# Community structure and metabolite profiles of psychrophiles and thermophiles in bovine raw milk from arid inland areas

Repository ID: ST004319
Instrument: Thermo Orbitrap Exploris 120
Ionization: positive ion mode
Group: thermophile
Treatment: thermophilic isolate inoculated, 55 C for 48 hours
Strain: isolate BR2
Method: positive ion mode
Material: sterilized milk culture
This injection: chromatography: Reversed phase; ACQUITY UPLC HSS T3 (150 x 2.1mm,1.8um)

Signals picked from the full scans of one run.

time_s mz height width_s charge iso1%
43 668.8364 1.7e5 1 - -
43 355.8738 1.7e5 2 - -
43 423.8616 1.3e5 2 - -
43 314.0985 9.5e4 3 - -
43 436.8543 9.2e4 2 - -
43 476.9084 4.4e5 2 1 25
43 894.7942 4.2e5 1 - -
43 962.7825 4.0e5 1 - -
43 434.8535 3.5e5 2 - -
43 730.8422 3.3e5 1 - -
43 366.8664 3.3e5 2 - -
43 204.9575 2.9e5 2 - -
43 502.8416 2.8e5 2 - -
43 193.9742 2.6e5 3 - -
43 748.8583 2.5e5 1 - -
43 674.8540 2.5e5 1 - -
43 473.8380 2.3e5 2 - -
43 662.8544 2.2e5 1 - -
43 742.8409 2.2e5 2 - -
43 570.8290 2.1e5 2 - -
43 292.9157 2.1e5 2 - -
43 541.8261 2.0e5 2 - -
43 946.8048 2.0e5 1 - -
43 795.8206 1.9e5 1 - -
43 638.8171 1.9e5 2 - -
43 609.8136 1.7e5 1 - -
43 806.8143 1.7e5 1 - -
43 706.8035 1.6e5 2 - -
43 727.8335 1.5e5 1 - -
43 965.7908 1.5e5 1 - -
43 450.8238 1.1e5 2 - -
43 173.0789 1.1e5 5 - -
43 224.9282 1.1e5 2 - -
43 368.8669 1.1e5 2 - -
43 360.9034 9.7e4 1 - -
43 615.1422 9.2e4 4 - -
43 307.8932 8.7e4 2 - -
43 892.8229 8.6e4 1 - -
43 383.8691 8.1e4 2 - -
43 504.8419 7.5e4 2 - -
